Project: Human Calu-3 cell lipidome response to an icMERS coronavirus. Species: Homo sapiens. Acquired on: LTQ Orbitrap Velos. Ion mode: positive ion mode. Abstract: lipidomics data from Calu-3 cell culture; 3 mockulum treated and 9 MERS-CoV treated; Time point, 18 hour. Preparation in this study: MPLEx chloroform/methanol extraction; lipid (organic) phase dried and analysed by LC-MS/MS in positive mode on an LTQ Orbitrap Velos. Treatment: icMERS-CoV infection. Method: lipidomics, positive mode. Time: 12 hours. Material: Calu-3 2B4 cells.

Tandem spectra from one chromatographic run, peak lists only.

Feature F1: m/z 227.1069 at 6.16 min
98.873, 0.02
109.124, 0.02
113.020, 0.02
115.009, 0.02
119.094, 0.04
121.100, 0.03
123.136, 0.03
125.141, 0.02
127.102, 0.02
133.053, 0.02
135.087, 0.07
137.091, 0.02
141.062, 0.01
143.047, 0.02
144.957, 0.02
148.987, 0.02
151.138, 0.03
153.114, 0.02
155.157, 0.03
157.070, 0.03
167.044, 0.03
169.061, 0.11
171.121, 0.06
173.039, 0.04
177.027, 0.07
181.079, 0.08
185.127, 0.07
191.157, 0.19
192.174, 0.02
193.172, 0.07
197.081, 0.03
199.053, 0.47
200.162, 0.03
209.088, 1.00
210.136, 0.90
212.097, 0.01

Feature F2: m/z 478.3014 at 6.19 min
142.931, 0.03
160.959, 0.04
215.089, 0.06
233.137, 0.08
251.205, 0.02
309.276, 0.01
325.193, 0.04
329.247, 0.03
339.021, 0.01
343.210, 0.48
344.199, 0.02
359.373, 0.02
361.191, 1.00
362.136, 0.03
401.434, 0.04
415.281, 0.05
418.978, 0.03
419.800, 0.01
420.518, 0.01
432.109, 0.01
433.297, 0.43
434.277, 0.02
443.237, 0.06
460.298, 0.08
461.204, 0.54
462.389, 0.01

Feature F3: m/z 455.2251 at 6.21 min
183.096, 0.01
198.105, 0.01
201.143, 0.02
226.261, 0.01
227.120, 0.02
233.041, 0.01
255.132, 0.15
257.239, 0.02
271.157, 0.01
283.034, 0.01
287.203, 0.01
316.246, 0.01
325.224, 0.01
335.357, 0.01
353.098, 0.01
383.298, 0.01
385.312, 0.01
391.728, 0.01
395.241, 0.03
396.207, 0.01
397.303, 0.03
398.353, 0.01
399.156, 0.01
401.335, 0.04
410.389, 0.01
411.147, 0.01
419.174, 0.03
420.316, 0.02
425.190, 0.03
426.209, 0.01
437.357, 0.08
438.398, 0.03
439.214, 0.01
440.293, 0.03
455.230, 1.00

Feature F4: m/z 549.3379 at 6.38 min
128.961, 0.14
137.010, 0.11
167.029, 0.14
170.033, 0.08
177.020, 0.13
233.163, 0.13
290.256, 0.10
301.373, 0.11
331.354, 0.08
349.345, 0.15
357.294, 0.20
379.275, 0.08
381.257, 0.18
397.180, 0.12
403.289, 0.19
415.273, 0.17
417.318, 0.22
420.443, 0.09
423.923, 0.11
433.258, 0.14
461.191, 0.17
464.478, 0.19
472.500, 0.21
473.356, 0.51
475.322, 0.09
476.008, 0.08
486.370, 0.10
489.218, 0.09
491.426, 0.33
502.563, 0.10
505.260, 0.09
513.208, 0.24
514.338, 0.50
531.409, 1.00
532.440, 0.20
540.500, 0.51

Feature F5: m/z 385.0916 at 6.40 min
109.018, 0.03
149.017, 0.12
165.131, 0.03
169.052, 0.03
179.180, 0.05
181.076, 0.03
193.115, 0.04
194.164, 0.03
195.145, 0.04
197.019, 0.04
209.043, 0.04
220.057, 0.08
237.172, 0.03
239.089, 0.09
241.231, 0.09
247.119, 0.03
251.108, 0.03
255.241, 0.14
269.119, 0.07
271.198, 0.05
297.279, 0.09
304.178, 0.05
311.211, 0.14
322.171, 0.07
325.245, 0.12
327.315, 0.09
329.341, 0.05
339.379, 0.06
340.997, 0.36
341.895, 0.04
349.673, 0.06
353.323, 0.15
357.305, 0.03
367.221, 1.00
368.297, 0.22

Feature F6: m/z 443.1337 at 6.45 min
123.054, 0.03
152.145, 0.02
183.017, 0.02
191.146, 0.02
197.140, 0.02
221.047, 0.03
237.203, 0.03
239.180, 0.05
251.236, 0.05
253.223, 0.04
255.207, 0.07
271.218, 0.03
297.308, 0.04
309.354, 0.03
311.278, 0.04
341.231, 0.03
349.333, 0.03
355.279, 0.05
359.395, 0.03
369.361, 0.06
380.305, 0.04
383.423, 0.07
385.297, 0.03
397.329, 0.03
399.176, 0.12
400.203, 0.06
407.427, 0.06
408.347, 0.03
411.262, 0.05
417.183, 0.04
425.417, 0.26
426.385, 1.00

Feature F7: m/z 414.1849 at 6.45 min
135.081, 0.18
209.117, 0.25
227.084, 0.04
228.087, 0.04
229.080, 1.00
229.103, 0.01

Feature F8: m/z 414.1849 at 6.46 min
209.077, 0.19
211.131, 0.01
227.050, 0.03
228.117, 0.04
229.075, 0.86
395.359, 0.03
397.139, 1.00

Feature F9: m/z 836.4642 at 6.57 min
200.975, 0.01
207.948, 0.02
273.306, 0.01
282.987, 0.02
329.098, 0.02
355.201, 0.01
357.169, 0.03
401.300, 0.07
419.246, 0.04
473.422, 0.01
477.337, 0.02
491.395, 0.01
529.260, 0.07
547.398, 0.02
601.468, 0.14
619.445, 0.06
637.623, 0.01
651.636, 0.59
669.987, 0.01
673.567, 0.01
691.482, 0.01
706.482, 0.01
711.506, 0.01
727.797, 0.02
729.437, 0.62
738.794, 0.02
742.848, 0.01
747.480, 0.42
748.474, 0.01
749.631, 0.08
773.568, 0.02
801.481, 1.00
802.430, 0.01
817.962, 0.02
819.468, 0.87
820.154, 0.02

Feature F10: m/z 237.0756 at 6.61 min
115.029, 0.21
123.042, 0.01
149.099, 0.01
163.126, 0.01
177.137, 0.01
179.113, 0.01
195.024, 0.25
219.122, 1.00
220.114, 0.05

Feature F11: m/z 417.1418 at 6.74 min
381.192, 1.00
382.123, 0.04
399.169, 0.10

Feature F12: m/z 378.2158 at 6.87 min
98.947, 0.01
100.947, 0.26
113.150, 0.01
114.949, 0.21
136.995, 0.01
173.121, 0.02
174.066, 0.03
175.149, 0.02
191.101, 0.03
192.075, 0.04
193.038, 0.02
201.193, 0.02
209.053, 0.20
210.072, 0.28
211.033, 0.27
278.316, 0.01
289.971, 0.02
301.206, 0.29
318.265, 0.01
332.321, 0.01
333.248, 0.06
343.253, 0.05
359.141, 0.01
360.402, 0.24
361.169, 1.00

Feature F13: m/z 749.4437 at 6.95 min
255.321, 0.16
355.318, 0.31
391.299, 0.22
421.090, 0.14
425.291, 0.23
433.730, 0.16
439.840, 0.13
443.393, 0.13
447.342, 0.26
461.324, 0.17
481.419, 0.13
483.235, 0.35
515.342, 0.11
529.256, 0.22
539.704, 0.14
561.558, 0.19
564.719, 1.00
589.408, 0.26
599.591, 0.12
601.498, 0.15
609.267, 0.11
643.429, 0.18
646.692, 0.17
651.422, 0.21
660.704, 0.15
673.693, 0.14
675.434, 0.21
687.355, 0.18
691.496, 0.43
693.569, 0.18
705.512, 0.22
713.573, 0.18
721.171, 0.40
729.936, 0.23
730.868, 0.26
732.284, 0.24

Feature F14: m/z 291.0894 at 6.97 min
99.007, 0.03
101.123, 0.02
109.040, 0.03
115.054, 0.03
117.042, 0.04
120.973, 0.29
132.979, 0.01
137.052, 0.01
139.022, 0.01
149.162, 0.01
151.113, 0.01
152.961, 1.00
157.024, 0.25
163.035, 0.01
165.016, 0.24
171.116, 0.02
175.058, 0.05
189.218, 0.02
197.017, 0.76
197.957, 0.01
215.125, 0.03
231.179, 0.02
233.153, 0.02
245.177, 0.06
255.239, 0.02
256.309, 0.01
263.290, 0.02
273.145, 0.27
274.150, 0.07

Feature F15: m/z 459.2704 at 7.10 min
149.942, 0.01
225.088, 0.01
236.081, 0.02
243.119, 0.01
268.991, 0.03
287.096, 0.29
305.006, 0.01
309.204, 0.03
320.370, 0.01
329.321, 0.02
339.247, 0.01
342.109, 0.01
355.209, 0.11
371.893, 0.03
373.140, 1.00
387.286, 0.02
398.772, 0.02
400.149, 0.01
401.264, 0.03
403.300, 0.07
417.374, 0.01
440.398, 0.01
441.242, 0.42
442.284, 0.02

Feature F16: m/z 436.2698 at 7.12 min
209.055, 0.11
377.237, 0.05
418.659, 0.12
419.273, 1.00

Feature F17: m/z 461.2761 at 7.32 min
140.027, 0.04
155.092, 0.04
192.157, 0.08
192.944, 0.05
225.194, 0.05
255.179, 0.07
261.237, 0.05
288.342, 0.09
289.073, 0.19
291.216, 0.07
315.239, 0.03
321.215, 0.10
346.349, 0.05
349.298, 0.06
355.328, 0.05
360.314, 0.04
363.347, 0.07
374.345, 0.16
375.257, 0.24
379.198, 0.03
381.433, 0.08
385.321, 0.07
387.390, 0.14
399.278, 0.04
401.228, 0.09
405.169, 0.04
415.239, 0.06
416.272, 0.07
419.294, 0.13
426.491, 0.08
433.209, 0.05
439.927, 0.09
443.349, 1.00
444.329, 0.38
445.494, 0.07
452.496, 0.10

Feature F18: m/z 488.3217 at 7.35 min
192.991, 0.05
221.101, 0.03
241.230, 0.04
256.161, 0.06
259.069, 0.03
279.195, 0.06
301.342, 0.03
309.287, 0.04
335.331, 0.03
340.421, 0.11
349.279, 0.03
362.223, 0.06
366.785, 0.04
371.450, 0.06
373.182, 0.04
375.163, 0.03
387.154, 0.04
389.430, 0.04
390.756, 0.03
396.251, 0.06
401.124, 0.88
411.297, 0.05
425.208, 0.05
429.185, 0.04
441.437, 0.05
442.318, 0.08
443.344, 0.04
445.313, 0.06
446.395, 0.03
450.276, 0.06
453.267, 0.13
462.243, 0.04
469.511, 0.06
471.425, 1.00
472.666, 0.07
473.415, 0.03

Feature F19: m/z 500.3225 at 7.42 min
113.088, 0.07
122.996, 0.04
158.139, 0.09
200.096, 0.03
207.049, 0.05
212.075, 0.08
233.291, 0.05
250.254, 0.05
257.261, 0.06
267.268, 0.04
291.257, 0.06
309.296, 0.05
321.166, 0.05
332.069, 0.04
349.310, 0.12
358.290, 0.03
370.334, 0.10
375.088, 0.11
392.438, 0.06
398.400, 0.04
401.330, 0.69
403.429, 0.04
410.347, 0.07
424.482, 0.03
425.426, 0.03
437.448, 0.05
442.471, 0.22
443.514, 0.04
448.987, 0.05
455.178, 0.09
458.540, 0.04
465.316, 0.29
482.471, 0.46
483.444, 1.00
485.272, 0.05
489.399, 0.08

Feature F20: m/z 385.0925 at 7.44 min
117.045, 0.01
128.995, 0.03
147.185, 0.03
165.094, 0.04
166.132, 0.02
167.058, 0.03
175.057, 0.01
183.070, 0.05
184.038, 0.04
185.071, 0.06
193.157, 0.02
201.121, 0.11
202.123, 0.07
203.110, 0.08
255.192, 0.08
256.174, 0.16
257.122, 0.23
275.173, 0.03
282.262, 0.04
293.221, 0.01
295.193, 0.02
311.298, 0.02
313.070, 0.07
323.335, 0.02
325.238, 0.01
330.217, 0.03
331.137, 0.08
341.011, 0.08
342.100, 0.02
348.390, 0.02
349.277, 0.19
350.275, 0.03
366.359, 0.07
367.281, 1.00
368.220, 0.06
368.973, 0.02

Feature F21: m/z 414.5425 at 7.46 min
119.000, 0.87
127.108, 0.06
132.911, 0.05
151.021, 0.06
170.995, 0.04
181.137, 0.05
191.178, 0.04
209.165, 0.08
215.197, 0.05
220.256, 0.05
225.056, 0.06
229.138, 0.19
246.106, 0.04
247.133, 0.06
251.157, 0.04
260.238, 0.05
287.335, 0.08
295.206, 0.08
312.305, 0.04
315.177, 0.11
325.330, 0.04
328.406, 0.04
333.318, 0.07
335.238, 0.06
343.251, 0.12
351.390, 0.04
355.264, 0.04
372.152, 0.04
373.264, 0.18
374.209, 0.14
379.410, 0.14
383.354, 0.07
396.345, 0.42
397.228, 1.00
398.263, 0.12
405.937, 0.12

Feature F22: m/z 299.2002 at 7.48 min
118.958, 0.07
121.023, 0.08
145.016, 0.40
147.158, 0.04
149.110, 0.09
153.049, 0.03
155.145, 0.08
161.186, 0.08
167.096, 0.07
171.126, 0.04
173.201, 0.09
186.158, 0.04
191.069, 0.04
197.144, 0.18
199.097, 0.11
209.257, 0.04
213.189, 0.11
225.240, 0.26
226.191, 0.06
229.221, 0.10
231.196, 0.05
235.225, 0.04
237.229, 0.04
239.211, 0.18
241.219, 0.11
246.219, 0.05
253.229, 0.55
257.255, 0.20
258.245, 0.09
263.284, 0.15
264.300, 0.04
269.271, 0.07
271.280, 0.27
281.200, 1.00
282.185, 0.43
283.175, 0.06

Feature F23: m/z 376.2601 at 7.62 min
274.695, 0.03
292.718, 1.00
295.147, 0.01

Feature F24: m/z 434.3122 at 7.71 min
173.181, 0.05
189.103, 0.02
191.061, 0.14
211.096, 0.02
215.066, 0.02
216.174, 0.01
249.118, 0.02
250.912, 0.01
265.108, 0.01
267.204, 0.19
279.213, 0.04
280.127, 0.02
284.234, 0.01
314.311, 0.01
319.284, 0.23
321.044, 0.03
322.097, 0.03
323.028, 0.07
324.985, 0.01
336.326, 0.05
343.990, 0.01
357.175, 0.01
371.292, 0.03
375.458, 0.02
376.309, 0.85
377.268, 0.05
378.067, 0.08
389.371, 0.03
399.312, 0.02
415.420, 0.02
416.438, 0.12
417.321, 1.00
417.927, 0.02

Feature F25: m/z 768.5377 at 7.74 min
196.221, 0.08
289.332, 0.21
332.266, 0.11
343.103, 0.10
353.318, 0.22
376.301, 0.54
383.087, 0.08
393.416, 1.00
394.339, 0.14
461.201, 0.09
465.521, 0.04
474.533, 0.09
479.262, 0.32
481.311, 0.14
485.318, 0.23
502.281, 0.33
503.319, 0.10
528.377, 0.22
530.580, 0.18
569.263, 0.13
581.929, 0.31
599.066, 0.17
601.025, 0.08
612.629, 0.24
627.800, 0.07
635.430, 0.15
645.204, 0.20
658.756, 0.24
681.502, 0.15
724.635, 0.48
733.420, 0.21
734.049, 0.12
749.331, 0.24
750.296, 0.18
751.730, 0.19
756.737, 0.28

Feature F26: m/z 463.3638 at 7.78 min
104.963, 0.03
155.071, 0.05
156.075, 0.03
167.085, 0.03
173.081, 0.07
174.087, 0.04
182.112, 0.03
199.817, 0.03
217.107, 0.05
218.112, 0.04
248.104, 0.03
312.227, 0.03
360.393, 0.03
376.260, 1.00
377.268, 0.02
446.248, 0.11

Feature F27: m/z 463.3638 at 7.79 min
343.141, 0.01
376.260, 1.00
377.167, 0.01
403.304, 0.01
427.225, 0.01
428.278, 0.10
445.288, 0.08
446.270, 0.52
454.799, 0.06

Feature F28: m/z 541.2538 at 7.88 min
128.935, 0.02
146.992, 0.04
183.094, 0.02
201.011, 0.06
219.041, 0.02
269.065, 0.07
273.191, 0.03
291.106, 0.03
297.115, 0.01
323.152, 0.19
341.149, 0.10
350.257, 0.05
379.203, 0.01
386.274, 0.01
395.229, 0.02
404.208, 0.09
407.354, 0.01
425.214, 0.08
450.217, 0.06
451.204, 1.00
469.183, 0.40
479.470, 0.01
483.340, 0.02
497.348, 0.13
505.309, 0.03
522.601, 0.01
523.275, 0.11

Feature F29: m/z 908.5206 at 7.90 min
329.094, 0.02
347.196, 0.02
401.210, 0.07
419.307, 0.03
491.430, 0.03
529.287, 0.05
547.359, 0.03
601.399, 0.13
619.431, 0.05
691.542, 0.02
727.862, 0.02
729.386, 0.55
746.456, 0.01
747.450, 0.34
801.474, 1.00
802.161, 0.01
818.755, 0.06
819.523, 0.57
873.482, 0.08
890.582, 0.10
891.559, 0.93
892.795, 0.01

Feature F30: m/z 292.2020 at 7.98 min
152.860, 0.02
163.153, 0.03
167.998, 0.01
170.048, 0.07
177.116, 0.03
178.082, 0.02
180.170, 0.02
183.123, 0.02
184.181, 0.02
194.119, 0.04
198.139, 0.02
209.046, 1.00
210.068, 0.39
215.250, 0.02
219.122, 0.08
222.214, 0.02
229.201, 0.02
231.168, 0.02
232.214, 0.02
239.200, 0.03
247.219, 0.05
250.289, 0.03
256.042, 0.03
257.204, 0.16
258.311, 0.02
274.233, 0.34
275.159, 0.93
276.107, 0.02

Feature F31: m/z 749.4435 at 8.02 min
199.122, 0.10
234.275, 0.06
273.241, 0.13
274.223, 0.06
311.190, 0.23
313.246, 0.09
327.325, 0.07
386.335, 0.07
401.292, 0.12
413.021, 0.09
429.376, 0.07
438.195, 0.07
440.455, 0.06
461.207, 0.14
465.062, 0.06
473.552, 0.33
489.457, 0.12
519.272, 0.07
525.371, 0.10
563.625, 0.07
564.685, 0.29
664.408, 0.15
668.693, 0.07
671.686, 0.07
673.403, 0.37
675.473, 0.10
686.696, 0.08
689.515, 0.06
692.291, 0.10
711.526, 0.11
714.352, 0.18
723.730, 0.13
731.329, 0.22
732.692, 1.00
738.390, 0.12
741.290, 0.82

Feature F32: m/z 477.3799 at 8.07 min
102.060, 1.00
250.246, 0.02
291.249, 0.01
318.268, 0.01
343.175, 0.01
366.299, 0.01
376.330, 0.59
377.339, 0.19
378.390, 0.40
389.363, 0.01
392.222, 0.02
401.435, 0.01
403.365, 0.01
414.311, 0.02
417.132, 0.03
419.500, 0.01
421.448, 0.02
441.398, 0.02
442.329, 0.33
459.350, 0.06
460.401, 0.18
468.486, 0.01

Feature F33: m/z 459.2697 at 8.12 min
126.915, 0.04
142.057, 0.04
153.201, 0.04
157.970, 0.04
163.039, 0.15
163.876, 0.05
193.049, 0.25
207.065, 1.00
210.018, 0.05
235.096, 0.08
249.113, 0.07
253.105, 0.06
279.123, 0.72
302.168, 0.04
307.898, 0.04
335.683, 0.04
339.154, 0.08
341.067, 0.08
355.083, 0.20
373.092, 0.37
379.948, 0.05
423.178, 0.22
459.264, 0.08

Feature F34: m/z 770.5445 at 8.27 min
276.202, 0.25
302.265, 0.22
315.360, 0.19
335.359, 0.16
386.014, 0.14
387.128, 0.46
401.350, 0.17
404.226, 0.32
458.971, 0.21
482.195, 0.99
487.235, 0.35
496.447, 0.16
509.202, 0.41
543.424, 0.14
563.782, 0.28
585.302, 0.19
611.177, 0.13
624.428, 0.15
631.463, 0.37
632.303, 0.13
664.688, 0.18
673.417, 0.21
681.595, 0.16
683.749, 0.42
685.373, 0.26
698.043, 0.50
706.363, 0.23
707.469, 0.61
709.078, 0.20
712.179, 0.32
725.318, 0.31
727.069, 0.28
735.598, 0.54
744.076, 0.18
752.318, 0.69
753.375, 1.00

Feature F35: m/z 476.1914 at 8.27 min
100.112, 0.88
101.115, 0.11
171.054, 0.01
237.076, 0.02
249.113, 0.02
279.124, 0.02
311.335, 0.01
376.260, 1.00
377.263, 0.63

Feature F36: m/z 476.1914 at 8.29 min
376.303, 0.44
377.313, 0.14
403.225, 0.02
441.231, 0.21
457.799, 0.02
459.180, 1.00

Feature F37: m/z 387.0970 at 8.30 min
149.024, 0.04
150.027, 0.03
175.039, 0.02
176.043, 0.02
193.050, 0.05
194.053, 0.05
195.055, 0.01
220.069, 0.01
298.044, 0.01
341.066, 0.05
342.070, 0.33
343.072, 0.20
359.077, 0.01
360.080, 0.08
361.083, 0.05
387.098, 1.00

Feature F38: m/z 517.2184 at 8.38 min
133.032, 0.04
186.057, 0.04
217.217, 0.04
261.074, 0.09
277.285, 0.11
286.305, 0.17
311.241, 0.04
334.361, 0.05
341.342, 0.07
355.395, 0.12
365.384, 0.06
370.239, 0.05
375.412, 0.07
376.436, 1.00
383.385, 0.05
397.238, 0.06
406.953, 0.06
415.478, 0.07
417.346, 0.07
436.443, 0.07
437.435, 0.04
443.201, 0.19
451.498, 0.11
453.379, 0.06
457.369, 0.10
458.312, 0.05
459.436, 0.11
461.443, 0.12
471.214, 0.07
474.197, 0.04
481.469, 0.09
482.482, 0.05
485.514, 0.07
494.963, 0.07
499.313, 0.27
500.308, 0.14

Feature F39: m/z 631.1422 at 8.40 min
117.088, 0.01
127.048, 0.02
163.040, 0.04
166.843, 0.01
174.066, 0.02
182.783, 0.02
189.044, 0.02
207.065, 1.00
227.806, 0.02
237.076, 0.58
239.225, 0.01
281.694, 0.01
311.131, 0.04
315.323, 0.01
316.098, 0.02
343.131, 0.09
399.107, 0.11
429.118, 0.18
440.178, 0.01
527.690, 0.02
631.142, 0.60

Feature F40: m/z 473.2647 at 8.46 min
174.936, 0.07
184.982, 0.05
191.239, 0.05
209.161, 0.06
226.760, 0.05
229.170, 0.05
245.102, 0.05
255.128, 0.38
273.188, 0.21
283.163, 0.06
287.216, 0.08
347.257, 0.05
350.411, 0.06
353.299, 0.06
357.434, 0.06
361.995, 0.05
370.360, 0.06
371.344, 0.06
374.382, 0.16
386.412, 0.08
388.356, 0.05
393.201, 0.04
397.294, 0.05
401.418, 0.10
410.661, 0.09
413.434, 0.10
415.402, 0.27
417.315, 0.07
427.348, 0.10
431.249, 0.06
435.352, 0.18
438.277, 0.08
440.268, 0.06
455.395, 1.00
456.305, 0.15
464.948, 0.16
